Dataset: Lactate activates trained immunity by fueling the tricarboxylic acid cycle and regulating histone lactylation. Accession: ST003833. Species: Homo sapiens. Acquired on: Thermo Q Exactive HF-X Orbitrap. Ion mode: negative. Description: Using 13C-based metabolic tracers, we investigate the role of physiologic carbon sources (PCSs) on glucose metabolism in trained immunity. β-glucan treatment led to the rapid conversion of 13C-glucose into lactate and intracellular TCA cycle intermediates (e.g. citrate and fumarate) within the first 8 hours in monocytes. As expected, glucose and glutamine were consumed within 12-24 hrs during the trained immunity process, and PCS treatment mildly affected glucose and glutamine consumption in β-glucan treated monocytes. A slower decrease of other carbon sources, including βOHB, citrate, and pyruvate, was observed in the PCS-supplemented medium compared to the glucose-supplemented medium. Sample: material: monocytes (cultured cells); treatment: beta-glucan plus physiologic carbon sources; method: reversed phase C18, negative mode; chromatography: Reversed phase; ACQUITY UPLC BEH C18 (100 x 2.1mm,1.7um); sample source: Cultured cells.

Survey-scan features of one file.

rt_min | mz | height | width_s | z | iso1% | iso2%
0.09 | 112.0517 | 9.9e4 | 2 | - | - | -
0.11 | 75.0087 | 1.3e5 | 6 | - | - | -
0.11 | 112.0517 | 1.0e5 | 2 | - | - | -
0.11 | 145.0507 | 1.0e4 | 2 | - | - | -
0.13 | 140.9862 | 4.9e4 | 9 | - | - | -
0.15 | 112.0517 | 1.1e5 | 8 | - | - | -
0.17 | 145.0507 | 9.7e3 | 4 | - | - | -
0.18 | 75.0087 | 1.3e5 | 3 | - | - | -
0.23 | 145.0507 | 1.0e4 | 2 | - | - | -
0.23 | 140.9862 | 4.6e4 | 8 | - | - | -
0.24 | 75.0087 | 1.2e5 | 3 | - | - | -
0.24 | 94.9806 | 9.6e4 | 5 | - | - | -
0.27 | 112.0517 | 1.2e5 | 6 | - | - | -
0.27 | 208.9345 | 1.0e5 | 16 | - | - | -
0.27 | 112.9857 | 6.2e4 | 10 | - | - | -
0.27 | 122.0248 | 5.7e4 | 4 | - | - | -
0.27 | 146.9613 | 5.2e4 | 14 | - | - | -
0.27 | 102.9488 | 3.1e4 | 30 | - | - | -
0.27 | 88.9880 | 6.3e4 | 24 | - | - | -
0.31 | 145.0507 | 1.1e4 | 4 | - | - | -
0.31 | 122.0248 | 5.9e4 | 2 | - | - | -
0.32 | 76.9700 | 1.4e4 | 3 | - | - | -
0.33 | 94.9806 | 9.6e4 | 5 | - | - | -
0.35 | 75.0087 | 1.4e5 | 8 | - | - | -
0.39 | 146.9613 | 5.0e4 | 10 | - | - | -
0.40 | 154.9475 | 8.6e4 | 10 | - | - | -
0.40 | 112.9857 | 5.6e4 | 13 | - | - | -
0.44 | 75.0087 | 1.4e5 | 4 | - | - | -
0.48 | 145.0507 | 1.1e4 | 4 | - | - | -
0.49 | 140.9862 | 4.3e4 | 6 | - | - | -
0.50 | 75.0087 | 1.3e5 | 4 | - | - | -
0.50 | 240.8706 | 1.0e5 | 7 | - | - | -
0.50 | 190.9285 | 7.2e4 | 9 | - | - | -
0.52 | 146.9387 | 1.1e5 | 8 | - | - | -
0.55 | 418.1101 | 9.4e4 | 2 | - | - | -
0.55 | 148.0075 | 9.0e4 | 1 | - | - | -
0.56 | 78.9589 | 2.3e5 | 3 | - | - | -
0.56 | 475.0602 | 1.6e5 | 2 | - | - | -
0.56 | 441.0639 | 9.0e4 | 2 | 1 | 11 | -
0.56 | 369.0065 | 7.9e4 | 2 | - | - | -
0.56 | 336.0390 | 6.6e4 | 3 | - | - | -
0.56 | 387.0349 | 6.4e4 | 2 | - | - | -
0.56 | 250.0024 | 5.9e4 | 2 | - | - | -
0.56 | 268.0129 | 5.0e4 | 3 | - | - | -
0.56 | 140.9862 | 4.1e4 | 4 | - | - | -
0.56 | 293.9921 | 4.1e4 | 4 | - | - | -
0.56 | 309.9871 | 3.5e4 | 2 | - | - | -
0.56 | 150.0231 | 3.4e4 | 2 | - | - | -
0.56 | 422.0872 | 3.3e4 | 3 | - | - | -
0.56 | 325.0168 | 3.2e4 | 2 | - | - | -
0.56 | 149.9867 | 3.0e4 | 2 | - | - | -
0.56 | 479.0195 | 2.1e4 | 3 | - | - | -
0.56 | 497.0646 | 1.9e4 | 3 | - | - | -
0.56 | 303.0830 | 1.4e4 | 3 | - | - | -
0.56 | 331.0273 | 1.4e4 | 2 | - | - | -
0.57 | 394.9237 | 4.4e4 | 2 | - | - | -
0.57 | 192.0230 | 2.8e4 | 4 | - | - | -
0.57 | 196.9760 | 1.6e4 | 2 | - | - | -
0.57 | 301.5134 | 1.3e4 | 2 | - | - | -
0.58 | 338.9884 | 2.6e5 | 4 | - | - | -
0.58 | 88.9880 | 1.4e5 | 2 | - | - | -
0.58 | 340.9677 | 1.2e5 | 4 | - | - | -
0.58 | 133.0185 | 1.1e5 | 3 | - | - | -
0.58 | 319.0069 | 1.1e5 | 2 | - | - | -
0.58 | 322.9572 | 7.5e4 | 3 | - | - | -
0.58 | 461.0097 | 4.9e4 | 2 | - | - | -
0.58 | 467.0193 | 4.4e4 | 4 | - | - | -
0.58 | 378.9640 | 4.1e4 | 2 | - | - | -
0.58 | 344.0384 | 3.9e4 | 3 | - | - | -
0.58 | 511.0183 | 3.9e4 | 3 | - | - | -
0.58 | 136.9646 | 1.8e4 | 2 | - | - | -
0.58 | 278.0218 | 1.6e4 | 3 | - | - | -
0.58 | 216.9660 | 1.4e4 | 3 | - | - | -
0.58 | 443.0194 | 1.4e4 | 2 | - | - | -
0.59 | 176.9264 | 2.3e5 | 2 | - | - | -
0.59 | 133.0112 | 2.2e5 | 4 | - | - | -
0.59 | 194.9274 | 2.1e5 | 2 | - | - | -
0.59 | 252.9421 | 1.2e5 | 2 | - | - | -
0.59 | 112.9373 | 9.1e4 | 4 | - | - | -
0.59 | 318.0050 | 7.7e4 | 3 | - | - | -
0.59 | 138.9707 | 7.6e4 | 3 | - | - | -
0.59 | 358.0541 | 6.2e4 | 3 | - | - | -
0.59 | 133.0242 | 5.4e4 | 3 | - | - | -
0.59 | 286.0328 | 4.8e4 | 2 | - | - | -
0.59 | 250.0170 | 4.5e4 | 4 | - | - | -
0.59 | 352.0199 | 2.9e4 | 2 | - | - | -
0.59 | 261.9788 | 2.6e4 | 3 | - | - | -
0.60 | 357.0701 | 1.5e5 | 3 | - | - | -
0.60 | 445.0146 | 1.4e5 | 3 | - | - | -
0.60 | 212.9804 | 1.2e5 | 3 | - | - | -
0.60 | 396.0368 | 1.1e5 | 2 | - | - | -
0.60 | 167.5043 | 8.9e4 | 3 | - | - | -
0.60 | 116.9829 | 7.7e4 | 3 | - | - | -
0.60 | 182.5096 | 7.0e4 | 2 | - | - | -
0.60 | 332.0208 | 6.7e4 | 3 | - | - | -
0.60 | 180.9812 | 6.4e4 | 3 | - | - | -
0.60 | 97.9594 | 6.2e4 | 2 | - | - | -
0.60 | 316.0434 | 5.8e4 | 3 | - | - | -
0.60 | 84.0054 | 4.9e4 | 2 | - | - | -
0.60 | 340.0439 | 2.7e4 | 2 | - | - | -
0.60 | 214.9961 | 2.4e4 | 2 | - | - | -
0.61 | 98.9558 | 2.3e5 | 3 | - | - | -
0.61 | 174.9469 | 1.9e5 | 2 | - | - | -
0.61 | 132.0330 | 1.7e5 | 3 | - | - | -
0.61 | 415.0044 | 1.5e5 | 2 | - | - | -
0.61 | 199.0012 | 1.4e5 | 4 | - | - | -
0.61 | 417.0199 | 1.1e5 | 2 | - | - | -
0.61 | 148.9645 | 1.1e5 | 4 | - | - | -
0.61 | 138.9801 | 1.1e5 | 2 | - | - | -
0.61 | 184.9905 | 9.4e4 | 3 | - | - | -
0.61 | 186.9648 | 9.1e4 | 2 | - | - | -
0.61 | 118.9986 | 5.4e4 | 3 | - | - | -
0.61 | 207.0144 | 4.9e4 | 3 | - | - | -
0.61 | 208.0283 | 4.3e4 | 2 | - | - | -
0.61 | 320.0207 | 3.8e4 | 3 | - | - | -
0.62 | 305.0683 | 2.6e5 | 3 | - | - | -
0.62 | 211.0011 | 2.4e5 | 3 | - | - | -
0.62 | 190.0179 | 2.2e5 | 2 | - | - | -
0.62 | 114.0197 | 2.1e5 | 3 | - | - | -
0.62 | 169.0143 | 1.9e5 | 2 | - | - | -
0.62 | 230.9908 | 1.7e5 | 2 | - | - | -
0.62 | 272.0536 | 1.5e5 | 3 | - | - | -
0.62 | 262.0021 | 1.5e5 | 2 | - | - | -
0.62 | 192.9899 | 1.2e5 | 4 | - | - | -
0.62 | 273.0377 | 1.2e5 | 3 | - | - | -
0.62 | 110.9853 | 1.2e5 | 3 | - | - | -
0.62 | 308.9778 | 1.0e5 | 2 | - | - | -
0.62 | 80.9632 | 1.0e5 | 3 | - | - | -
0.62 | 274.0927 | 8.8e4 | 2 | - | - | -
0.62 | 147.0429 | 8.6e4 | 2 | - | - | -
0.62 | 168.9908 | 7.3e4 | 2 | - | - | -
0.62 | 258.0382 | 7.2e4 | 2 | - | - | -
0.62 | 241.0115 | 7.0e4 | 2 | - | - | -
0.62 | 261.0723 | 6.0e4 | 3 | - | - | -
0.62 | 122.9759 | 2.4e5 | 3 | - | - | -
0.62 | 414.0471 | 2.3e5 | 2 | - | - | -
0.62 | 196.0284 | 1.7e5 | 3 | - | - | -
0.62 | 163.0249 | 1.0e5 | 4 | - | - | -
0.62 | 425.0802 | 1.0e5 | 2 | - | - | -
0.62 | 280.0118 | 1.0e5 | 4 | - | - | -
0.62 | 254.0336 | 6.3e4 | 6 | - | - | -
0.63 | 278.0878 | 2.5e5 | 2 | - | - | -
0.63 | 73.0294 | 2.4e5 | 3 | - | - | -
0.63 | 75.0087 | 2.3e5 | 6 | - | - | -
0.63 | 501.0447 | 2.3e5 | 3 | - | - | -
0.63 | 205.0351 | 2.2e5 | 2 | - | - | -
0.63 | 94.9808 | 2.0e5 | 4 | - | - | -
0.63 | 189.9888 | 2.0e5 | 2 | - | - | -
0.63 | 504.9123 | 1.9e5 | 2 | - | - | -
0.63 | 253.0496 | 1.4e5 | 2 | - | - | -
0.63 | 247.0262 | 1.1e5 | 2 | - | - | -
0.63 | 376.0080 | 1.1e5 | 3 | - | - | -
0.63 | 223.9884 | 9.3e4 | 2 | - | - | -
0.63 | 129.0193 | 8.9e4 | 4 | - | - | -
0.64 | 217.0296 | 2.6e5 | 2 | - | - | -
0.64 | 286.0598 | 2.6e5 | 3 | - | - | -
0.64 | 243.0385 | 2.4e5 | 2 | - | - | -
0.64 | 214.0485 | 2.3e5 | 3 | - | - | -
0.64 | 272.0029 | 1.6e5 | 2 | - | - | -
0.64 | 128.0074 | 1.3e5 | 3 | - | - | -
0.64 | 261.9379 | 1.2e5 | 3 | - | - | -
0.64 | 96.9221 | 9.5e4 | 3 | - | - | -
0.64 | 116.0353 | 6.1e4 | 8 | - | - | -
0.65 | 422.9103 | 2.6e5 | 2 | - | - | -
0.65 | 455.0287 | 2.3e5 | 2 | - | - | -
0.65 | 280.9942 | 2.2e5 | 3 | - | - | -
0.65 | 381.0641 | 2.2e5 | 2 | - | - | -
0.65 | 146.0589 | 2.0e5 | 4 | - | - | -
0.65 | 224.9570 | 2.0e5 | 2 | - | - | -
0.65 | 101.0720 | 1.4e5 | 3 | - | - | -
0.65 | 311.9534 | 1.4e5 | 2 | - | - | -
0.65 | 302.1007 | 1.1e5 | 2 | - | - | -
0.65 | 71.7457 | 1.1e5 | 2 | - | - | -
0.65 | 287.9766 | 9.4e4 | 2 | - | - | -
0.65 | 81.9531 | 9.1e4 | 2 | - | - | -
0.65 | 357.9978 | 6.8e4 | 5 | - | - | -
0.66 | 281.0211 | 2.6e5 | 2 | - | - | -
0.66 | 251.0317 | 2.5e5 | 3 | - | - | -
0.66 | 422.9522 | 2.4e5 | 2 | - | - | -
0.66 | 162.9571 | 2.4e5 | 3 | - | - | -
0.66 | 148.9801 | 2.2e5 | 3 | - | - | -
0.66 | 145.0653 | 2.2e5 | 3 | - | - | -
0.66 | 119.0350 | 2.2e5 | 6 | - | - | -
0.66 | 438.9260 | 2.0e5 | 2 | - | - | -
0.66 | 324.0368 | 2.0e5 | 4 | - | - | -
0.66 | 136.9645 | 2.0e5 | 2 | - | - | -
0.66 | 340.0108 | 2.0e5 | 2 | - | - | -
0.66 | 130.0509 | 1.9e5 | 5 | - | - | -
0.66 | 281.0363 | 1.7e5 | 2 | - | - | -
0.66 | 343.9946 | 1.7e5 | 3 | - | - | -
0.66 | 220.9913 | 1.6e5 | 4 | - | - | -
0.66 | 218.0103 | 1.3e5 | 2 | - | - | -
0.66 | 267.0055 | 1.3e5 | 2 | - | - | -
0.66 | 120.9279 | 1.2e5 | 7 | - | - | -
0.66 | 237.9733 | 1.2e5 | 5 | - | - | -
0.66 | 337.0586 | 1.1e5 | 3 | - | - | -
0.66 | 310.0300 | 8.6e4 | 2 | - | - | -
0.66 | 387.1151 | 7.6e4 | 4 | - | - | -
0.67 | 181.0718 | 2.6e5 | 3 | - | - | -
0.67 | 214.0525 | 1.9e5 | 2 | - | - | -
0.67 | 197.0666 | 1.3e5 | 2 | - | - | -
0.67 | 327.9694 | 1.3e5 | 2 | - | - | -
0.67 | 202.0122 | 1.1e5 | 2 | - | - | -
0.67 | 161.0456 | 1.0e5 | 9 | - | - | -
0.67 | 380.9716 | 8.2e4 | 5 | - | - | -
0.68 | 247.0627 | 2.4e5 | 3 | - | - | -
0.68 | 211.9966 | 1.8e5 | 3 | - | - | -
0.68 | 291.0055 | 1.5e5 | 2 | - | - | -
0.68 | 275.0316 | 1.5e5 | 2 | - | - | -
0.68 | 301.0585 | 3.4e4 | 5 | - | - | -
0.69 | 361.0198 | 2.2e5 | 3 | - | - | -
0.69 | 205.9916 | 2.2e5 | 3 | - | - | -
0.69 | 451.0358 | 2.1e5 | 2 | - | - | -
0.69 | 131.0592 | 2.0e5 | 2 | - | - | -
0.69 | 435.0616 | 1.9e5 | 2 | - | - | -
0.69 | 180.0391 | 1.9e5 | 3 | - | - | -
0.69 | 297.9845 | 1.7e5 | 4 | - | - | -
0.69 | 345.0461 | 1.4e5 | 3 | - | - | -
0.69 | 239.0770 | 1.4e5 | 3 | - | - | -
0.69 | 334.0243 | 1.3e5 | 4 | - | - | -
0.69 | 89.0375 | 1.3e5 | 3 | - | - | -
0.69 | 307.1135 | 1.3e5 | 3 | - | - | -
0.69 | 429.0069 | 1.3e5 | 3 | - | - | -
0.69 | 97.0281 | 1.2e5 | 2 | - | - | -
0.69 | 145.9991 | 9.9e4 | 2 | - | - | -
0.69 | 273.1087 | 9.8e4 | 2 | - | - | -
0.69 | 266.0755 | 8.5e4 | 4 | - | - | -
0.69 | 456.0024 | 6.6e4 | 3 | - | - | -
0.69 | 517.9203 | 5.0e4 | 5 | - | - | -
0.69 | 312.1297 | 2.6e5 | 2 | - | - | -
0.69 | 149.0456 | 2.6e5 | 3 | - | - | -
0.69 | 235.0082 | 2.5e5 | 2 | - | - | -
0.69 | 125.0179 | 2.4e5 | 2 | - | - | -
0.69 | 171.0275 | 2.4e5 | 3 | - | - | -
0.69 | 168.0181 | 2.1e5 | 2 | - | - | -
0.69 | 131.0350 | 2.0e5 | 3 | - | - | -
0.69 | 172.0018 | 2.0e5 | 4 | - | - | -
0.69 | 225.0991 | 2.0e5 | 5 | - | - | -
0.69 | 217.0827 | 1.9e5 | 3 | - | - | -
0.69 | 433.9591 | 1.8e5 | 4 | - | - | -
0.69 | 381.9461 | 1.7e5 | 3 | - | - | -
0.69 | 189.0405 | 1.5e5 | 2 | - | - | -
0.69 | 182.0435 | 1.5e5 | 2 | - | - | -
0.69 | 310.1139 | 1.4e5 | 3 | - | - | -
0.69 | 256.0912 | 1.4e5 | 3 | - | - | -
0.69 | 260.0773 | 1.3e5 | 2 | - | - | -
0.69 | 85.0295 | 1.3e5 | 3 | - | - | -
0.69 | 233.0776 | 1.3e5 | 3 | - | - | -
0.69 | 165.0769 | 1.3e5 | 3 | - | - | -
0.69 | 191.0732 | 1.3e5 | 2 | - | - | -
0.69 | 144.0667 | 1.3e5 | 4 | - | - | -
0.69 | 182.0493 | 1.0e5 | 2 | - | - | -
0.69 | 417.9855 | 1.0e5 | 4 | - | - | -
0.69 | 240.0545 | 9.8e4 | 4 | - | - | -
0.69 | 347.0395 | 9.4e4 | 2 | - | - | -
0.69 | 231.0274 | 9.2e4 | 3 | - | - | -
0.69 | 306.0762 | 9.0e4 | 2 | - | - | -
0.69 | 355.9431 | 7.9e4 | 3 | - | - | -
0.69 | 220.0825 | 6.9e4 | 4 | - | - | -
0.69 | 367.9702 | 6.1e4 | 3 | - | - | -
0.69 | 501.9461 | 6.0e4 | 3 | - | - | -
0.69 | 268.1034 | 5.7e4 | 3 | - | - | -
0.69 | 142.9987 | 5.1e4 | 6 | - | - | -
0.69 | 317.0323 | 4.7e4 | 4 | - | - | -
0.70 | 308.0208 | 2.2e5 | 3 | - | - | -
0.70 | 273.0377 | 2.2e5 | 2 | - | - | -
0.70 | 199.0247 | 2.2e5 | 4 | - | - | -
0.70 | 292.0468 | 1.9e5 | 3 | - | - | -
0.70 | 194.0491 | 1.9e5 | 2 | - | - | -
0.70 | 196.0284 | 1.8e5 | 3 | - | - | -
0.70 | 173.0932 | 1.8e5 | 2 | - | - | -
0.70 | 114.9899 | 1.6e5 | 6 | - | - | -
0.70 | 273.1452 | 1.6e5 | 3 | - | - | -
0.70 | 346.0556 | 1.5e5 | 2 | - | - | -
0.70 | 288.0828 | 1.2e5 | 3 | - | - | -
0.70 | 244.0936 | 1.1e5 | 3 | - | - | -
0.70 | 143.0463 | 1.1e5 | 2 | - | - | -
0.70 | 160.0615 | 7.7e4 | 2 | - | - | -
0.70 | 239.1148 | 7.6e4 | 3 | - | - | -
0.70 | 512.9682 | 5.5e4 | 3 | - | - | -
0.70 | 142.0510 | 5.0e4 | 6 | - | - | -
0.70 | 143.0350 | 3.3e4 | 6 | - | - | -
0.71 | 220.0283 | 2.4e5 | 3 | - | - | -
0.71 | 200.0330 | 1.4e5 | 3 | - | - | -
0.71 | 181.9951 | 1.0e5 | 3 | - | - | -
0.71 | 172.0228 | 9.2e4 | 7 | - | - | -
0.71 | 228.0852 | 8.4e4 | 3 | - | - | -
0.71 | 253.9472 | 5.8e4 | 5 | - | - | -
0.71 | 175.9998 | 4.0e4 | 3 | - | - | -
0.72 | 222.0494 | 2.5e5 | 7 | - | - | -
0.72 | 359.9172 | 2.3e5 | 4 | - | - | -
0.72 | 108.0204 | 2.1e5 | 3 | - | - | -
0.72 | 313.9963 | 2.0e5 | 2 | - | - | -
0.72 | 298.0224 | 1.7e5 | 2 | - | - | -
0.72 | 286.8739 | 1.6e5 | 7 | - | - | -
0.72 | 270.9000 | 1.5e5 | 7 | - | - | -
0.72 | 223.0334 | 1.3e5 | 3 | - | - | -
0.72 | 443.8783 | 1.2e5 | 5 | - | - | -
0.72 | 304.0772 | 1.2e5 | 3 | - | - | -
0.72 | 375.8912 | 1.1e5 | 6 | - | - | -
0.72 | 179.0074 | 1.1e5 | 4 | - | - | -
0.72 | 282.9061 | 1.1e5 | 4 | - | - | -
0.72 | 316.9476 | 1.0e5 | 3 | - | - | -
0.72 | 341.0151 | 1.0e5 | 2 | - | - | -
0.72 | 298.0013 | 1.0e5 | 3 | - | - | -
0.72 | 324.9564 | 1.0e5 | 2 | - | - | -
0.72 | 289.0674 | 9.9e4 | 3 | - | - | -
0.72 | 416.8827 | 9.8e4 | 4 | - | - | -
0.72 | 304.0563 | 9.2e4 | 3 | - | - | -
0.72 | 270.8791 | 9.0e4 | 6 | - | - | -
0.72 | 282.0275 | 8.9e4 | 2 | - | - | -
0.72 | 308.9609 | 8.9e4 | 5 | - | - | -
0.72 | 370.8355 | 7.8e4 | 6 | - | - | -
0.72 | 141.0194 | 7.7e4 | 3 | - | - | -
0.72 | 411.9307 | 7.7e4 | 3 | - | - | -
0.72 | 254.9053 | 7.3e4 | 6 | - | - | -
0.72 | 325.0412 | 6.9e4 | 2 | - | - | -
0.72 | 430.0436 | 6.9e4 | 2 | - | - | -
0.72 | 263.0393 | 6.6e4 | 2 | - | - | -
0.72 | 324.9348 | 6.5e4 | 2 | - | - | -
0.72 | 287.0005 | 5.7e4 | 2 | - | - | -
0.72 | 302.9538 | 5.1e4 | 3 | - | - | -
0.72 | 364.9978 | 4.6e4 | 2 | - | - | -
0.72 | 238.9314 | 4.6e4 | 2 | - | - | -
0.72 | 338.8667 | 4.3e4 | 3 | - | - | -
0.72 | 270.9845 | 4.0e4 | 3 | - | - | -
0.72 | 408.9178 | 3.2e4 | 3 | - | - | -
0.72 | 170.9443 | 2.8e4 | 3 | - | - | -
0.73 | 332.9215 | 2.4e5 | 4 | - | - | -
0.73 | 212.9208 | 2.3e5 | 5 | - | - | -
0.73 | 136.0283 | 1.7e5 | 3 | - | - | -
0.73 | 432.8566 | 1.5e5 | 3 | - | - | -
0.73 | 264.0276 | 1.4e5 | 3 | - | - | -
0.73 | 248.0537 | 1.2e5 | 3 | - | - | -
0.73 | 229.0593 | 1.0e5 | 6 | - | - | -
0.73 | 434.9955 | 1.0e5 | 3 | - | - | -
0.73 | 380.8433 | 9.6e4 | 3 | - | - | -
0.73 | 134.0473 | 9.1e4 | 7 | - | - | -
0.73 | 268.0704 | 9.0e4 | 3 | - | - | -
0.73 | 448.8305 | 8.3e4 | 3 | - | - | -
0.73 | 354.8613 | 8.0e4 | 6 | - | - | -
0.73 | 198.9451 | 7.4e4 | 3 | - | - | -
0.73 | 500.8436 | 7.3e4 | 3 | - | - | -
0.73 | 340.9306 | 6.9e4 | 3 | - | - | -
0.73 | 516.8169 | 6.6e4 | 3 | - | - | -
0.73 | 238.0234 | 6.6e4 | 7 | - | - | -
0.73 | 366.8676 | 6.4e4 | 3 | - | - | -
0.73 | 302.9745 | 6.3e4 | 3 | - | - | -
0.73 | 208.9847 | 6.2e4 | 2 | - | - | -
0.73 | 436.0981 | 6.1e4 | 2 | - | - | -
0.73 | 298.8800 | 6.1e4 | 4 | - | - | -
0.73 | 403.0477 | 5.6e4 | 3 | - | - | -
0.73 | 232.9442 | 5.1e4 | 3 | - | - | -
0.73 | 502.9828 | 4.8e4 | 2 | - | - | -
0.73 | 400.9087 | 4.3e4 | 4 | - | - | -
0.73 | 236.9392 | 4.3e4 | 3 | - | - | -
0.73 | 487.0089 | 4.2e4 | 2 | - | - | -
0.74 | 282.0839 | 8.5e4 | 4 | - | - | -
0.74 | 100.9646 | 3.2e4 | 2 | - | - | -
0.74 | 289.0327 | 2.7e4 | 4 | - | - | -
0.75 | 216.0310 | 1.6e5 | 5 | - | - | -
0.75 | 84.9907 | 6.3e4 | 9 | - | - | -
0.76 | 232.0048 | 6.7e4 | 4 | - | - | -
0.76 | 167.0562 | 2.0e4 | 21 | - | - | -
0.77 | 158.9786 | 6.2e4 | 17 | - | - | -
0.77 | 260.0570 | 3.9e4 | 7 | - | - | -
0.77 | 155.0593 | 1.5e4 | 6 | - | - | -
0.78 | 86.9864 | 1.4e4 | 4 | - | - | -
0.78 | 174.1014 | 9.7e3 | 8 | - | - | -
0.79 | 224.9990 | 5.6e4 | 8 | - | - | -
0.79 | 129.0194 | 2.3e4 | 38 | - | - | -
0.79 | 226.1025 | 1.2e4 | 7 | - | - | -
0.80 | 122.0248 | 9.2e4 | 35 | - | - | -
0.80 | 240.9729 | 2.9e4 | 6 | - | - | -
0.80 | 195.1067 | 2.4e4 | 9 | - | - | -
0.80 | 290.1718 | 1.7e4 | 8 | - | - | -
0.80 | 131.0126 | 1.5e4 | 5 | - | - | -
0.80 | 172.0252 | 1.4e4 | 6 | - | - | -
0.80 | 160.9761 | 1.1e4 | 14 | - | - | -
0.81 | 306.1167 | 2.7e4 | 5 | - | - | -
0.81 | 341.0997 | 2.6e4 | 5 | - | - | -
0.81 | 282.1555 | 2.2e4 | 4 | - | - | -
0.81 | 330.0779 | 1.7e4 | 3 | - | - | -
0.81 | 282.0493 | 1.3e4 | 3 | - | - | -
0.82 | 317.1385 | 4.2e4 | 4 | - | - | -
0.82 | 352.1215 | 1.5e4 | 8 | - | - | -
0.82 | 362.1431 | 1.2e4 | 3 | - | - | -
0.84 | 151.0209 | 6.0e4 | 3 | - | - | -
0.84 | 135.0277 | 2.7e4 | 3 | - | - | -
0.84 | 373.1648 | 2.2e4 | 4 | - | - | -
0.84 | 145.0467 | 1.9e4 | 5 | - | - | -
0.84 | 338.1817 | 1.7e4 | 3 | - | - | -
0.84 | 313.0901 | 1.2e4 | 4 | - | - | -
0.84 | 88.0422 | 9.6e3 | 5 | - | - | -
0.85 | 145.0537 | 1.6e4 | 7 | - | - | -
0.86 | 333.0937 | 5.2e4 | 3 | - | - | -
0.86 | 389.1198 | 2.0e4 | 3 | - | - | -
0.86 | 142.9988 | 1.7e4 | 7 | - | - | -
0.87 | 174.9561 | 2.0e5 | 8 | - | - | -
0.87 | 151.0219 | 6.7e4 | 3 | - | - | -
